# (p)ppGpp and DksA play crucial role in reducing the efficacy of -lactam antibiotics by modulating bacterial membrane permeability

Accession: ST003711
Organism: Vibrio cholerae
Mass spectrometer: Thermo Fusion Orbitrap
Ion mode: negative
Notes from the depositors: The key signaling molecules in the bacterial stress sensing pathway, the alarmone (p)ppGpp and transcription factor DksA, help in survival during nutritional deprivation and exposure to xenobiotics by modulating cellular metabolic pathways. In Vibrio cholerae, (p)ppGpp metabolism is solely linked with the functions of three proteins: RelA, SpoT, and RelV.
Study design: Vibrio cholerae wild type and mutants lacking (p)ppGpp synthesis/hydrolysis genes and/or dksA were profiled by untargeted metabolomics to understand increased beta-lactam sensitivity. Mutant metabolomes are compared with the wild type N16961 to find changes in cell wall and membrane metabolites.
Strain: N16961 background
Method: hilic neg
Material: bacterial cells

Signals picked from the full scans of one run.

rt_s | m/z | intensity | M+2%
382 | 454.977 | 3.1e4 | -
382 | 647.967 | 1.7e4 | -
382 | 587.091 | 1.6e4 | -
382 | 342.984 | 1.3e4 | -
382 | 281.005 | 7.8e3 | -
382 | 272.007 | 6.3e3 | -
382 | 275.018 | 5.7e3 | -
382 | 306.067 | 5.5e3 | -
382 | 258.971 | 5.1e3 | -
382 | 123.009 | 5.1e3 | -
382 | 259.074 | 4.9e3 | -
382 | 574.936 | 4.7e3 | -
384 | 287.981 | 3.2e4 | -
384 | 174.088 | 3.0e4 | -
384 | 485.914 | 2.6e4 | -
384 | 292.924 | 2.5e4 | -
384 | 258.039 | 2.5e4 | -
384 | 628.866 | 2.3e4 | -
384 | 131.082 | 1.8e4 | -
384 | 296.052 | 1.7e4 | -
384 | 423.914 | 1.6e4 | -
384 | 410.003 | 1.4e4 | -
384 | 98.974 | 1.4e4 | -
384 | 432.911 | 1.4e4 | -
384 | 583.892 | 1.3e4 | -
384 | 289.978 | 1.1e4 | -
384 | 559.847 | 6.6e3 | -
384 | 375.248 | 6.1e3 | -
386 | 498.161 | 1.8e4 | -
386 | 214.892 | 1.5e4 | -
386 | 666.822 | 1.2e4 | -
386 | 558.182 | 1.1e4 | -
386 | 349.054 | 9.6e3 | -
386 | 606.818 | 7.1e3 | -
386 | 234.901 | 6.5e3 | -
386 | 588.847 | 6.4e3 | -
386 | 640.702 | 6.0e3 | -
386 | 452.914 | 5.7e3 | -
386 | 246.950 | 5.6e3 | -
386 | 130.051 | 5.5e3 | -
386 | 431.985 | 4.9e3 | -
388 | 368.835 | 4.2e4 | -
388 | 289.116 | 1.6e4 | -
388 | 174.947 | 1.4e4 | -
388 | 216.928 | 1.3e4 | -
388 | 180.840 | 1.0e4 | -
388 | 604.821 | 9.6e3 | -
388 | 650.848 | 8.8e3 | -
388 | 222.968 | 8.3e3 | -
388 | 602.746 | 8.3e3 | -
388 | 312.869 | 8.0e3 | -
388 | 373.209 | 6.2e3 | -
388 | 350.825 | 6.1e3 | -
388 | 568.844 | 6.1e3 | -
388 | 482.722 | 5.7e3 | -
388 | 198.918 | 4.9e3 | -
390 | 425.081 | 4.0e4 | -
390 | 178.072 | 2.9e4 | -
390 | 428.857 | 2.7e4 | -
390 | 290.861 | 2.3e4 | -
390 | 172.899 | 2.2e4 | -
390 | 308.833 | 2.0e4 | -
390 | 504.768 | 1.5e4 | -
390 | 180.931 | 1.3e4 | -
390 | 578.701 | 1.0e4 | -
390 | 488.794 | 1.0e4 | -
390 | 332.878 | 9.3e3 | -
390 | 406.791 | 8.5e3 | -
390 | 564.724 | 7.4e3 | -
390 | 580.698 | 6.4e3 | -
390 | 542.724 | 5.8e3 | -
390 | 624.727 | 5.5e3 | -
390 | 404.747 | 5.1e3 | -
390 | 500.727 | 4.9e3 | -
391 | 101.024 | 4.9e4 | -
391 | 306.835 | 4.3e4 | -
391 | 178.973 | 3.2e4 | -
391 | 314.906 | 2.4e4 | -
391 | 154.928 | 2.3e4 | -
391 | 474.922 | 1.6e4 | -
391 | 412.883 | 1.5e4 | -
391 | 268.879 | 1.3e4 | -
391 | 426.794 | 1.2e4 | -
391 | 512.878 | 1.2e4 | -
391 | 356.087 | 1.1e4 | -
391 | 282.791 | 1.0e4 | -
391 | 196.945 | 9.7e3 | -
391 | 480.724 | 8.6e3 | -
391 | 428.792 | 8.5e3 | -
391 | 464.750 | 7.7e3 | -
391 | 134.866 | 6.8e3 | -
391 | 288.825 | 6.0e3 | -
391 | 586.772 | 5.8e3 | -
391 | 298.932 | 5.2e3 | -
391 | 518.698 | 5.1e3 | -
393 | 376.945 | 3.9e4 | -
393 | 116.928 | 2.9e4 | -
393 | 404.812 | 2.5e4 | -
393 | 442.768 | 2.0e4 | -
393 | 380.768 | 1.5e4 | -
393 | 130.957 | 1.4e4 | -
393 | 390.901 | 1.0e4 | -
393 | 96.960 | 9.6e3 | -
393 | 284.788 | 9.5e3 | -
393 | 366.856 | 9.1e3 | -
393 | 366.791 | 8.7e3 | -
393 | 562.727 | 7.9e3 | -
393 | 276.950 | 7.7e3 | -
393 | 420.721 | 7.1e3 | -
393 | 516.701 | 6.9e3 | -
393 | 268.814 | 6.8e3 | -
393 | 496.904 | 6.1e3 | -
393 | 244.835 | 5.8e3 | -
393 | 586.810 | 5.4e3 | -
393 | 164.035 | 4.9e3 | -
395 | 92.928 | 2.5e4 | -
395 | 94.925 | 1.8e4 | -
395 | 388.838 | 1.7e4 | -
395 | 444.766 | 1.2e4 | -
395 | 292.859 | 1.0e4 | -
395 | 418.724 | 8.9e3 | -
395 | 316.864 | 8.6e3 | -
395 | 266.817 | 8.0e3 | -
395 | 538.683 | 5.8e3 | -
395 | 384.763 | 5.7e3 | -
395 | 438.726 | 5.2e3 | -
395 | 454.701 | 5.0e3 | -
395 | 135.031 | 4.8e3 | -
395 | 420.251 | 4.8e3 | -
395 | 158.082 | 4.8e3 | -
395 | 342.812 | 4.7e3 | -
395 | 390.797 | 4.7e3 | -
395 | 119.025 | 4.7e3 | -
395 | 246.832 | 4.7e3 | -
397 | 110.899 | 4.1e4 | -
397 | 242.044 | 1.5e4 | -
397 | 406.810 | 1.4e4 | -
397 | 382.765 | 1.4e4 | -
397 | 135.921 | 1.4e4 | -
397 | 364.794 | 1.2e4 | -
397 | 194.906 | 7.8e3 | -
397 | 480.742 | 7.4e3 | -
397 | 450.877 | 7.1e3 | -
397 | 456.698 | 7.1e3 | -
397 | 502.724 | 6.6e3 | -
397 | 92.025 | 5.9e3 | -
397 | 160.911 | 5.7e3 | -
397 | 562.746 | 5.6e3 | -
397 | 540.680 | 5.2e3 | -
397 | 167.071 | 4.9e3 | -
398 | 486.815 | 1.1e4 | -
398 | 390.836 | 9.0e3 | -
398 | 510.860 | 8.7e3 | -
398 | 464.768 | 7.9e3 | -
398 | 478.745 | 7.3e3 | -
398 | 156.925 | 6.6e3 | -
398 | 213.186 | 6.1e3 | -
398 | 153.030 | 5.3e3 | -
398 | 402.749 | 4.9e3 | -
398 | 110.900 | 4.8e3 | -
400 | 134.047 | 3.8e4 | -
400 | 174.992 | 1.4e4 | -
400 | 93.009 | 7.4e3 | -
400 | 118.041 | 6.3e3 | -
400 | 135.031 | 5.4e3 | -
400 | 215.033 | 5.1e3 | -
400 | 270.216 | 4.9e3 | -
400 | 99.926 | 4.7e3 | -
402 | 166.984 | 4.0e4 | -
402 | 341.109 | 3.2e4 | -
402 | 161.045 | 3.1e4 | -
402 | 549.167 | 2.8e4 | -
402 | 601.139 | 2.5e4 | -
402 | 661.161 | 2.5e4 | -
402 | 637.116 | 1.2e4 | -
402 | 213.150 | 5.7e3 | -
404 | 352.862 | 1.7e4 | -
404 | 158.912 | 7.6e3 | -
404 | 118.918 | 5.9e3 | -
404 | 119.947 | 5.8e3 | -
404 | 143.035 | 5.2e3 | -
404 | 169.087 | 5.1e3 | -
404 | 177.092 | 4.9e3 | -
404 | 440.724 | 4.9e3 | -
405 | 345.178 | 1.6e4 | -
405 | 344.791 | 1.4e4 | -
405 | 450.839 | 1.2e4 | -
405 | 328.817 | 1.0e4 | -
405 | 504.787 | 7.9e3 | -
405 | 112.896 | 7.5e3 | -
405 | 488.813 | 7.1e3 | -
405 | 600.767 | 6.1e3 | -
405 | 576.722 | 6.0e3 | -
405 | 346.928 | 5.9e3 | -
405 | 185.082 | 5.8e3 | -
405 | 171.874 | 5.7e3 | -
407 | 167.877 | 1.8e4 | -
407 | 143.915 | 9.6e3 | -
407 | 462.771 | 9.4e3 | -
407 | 151.061 | 7.2e3 | -
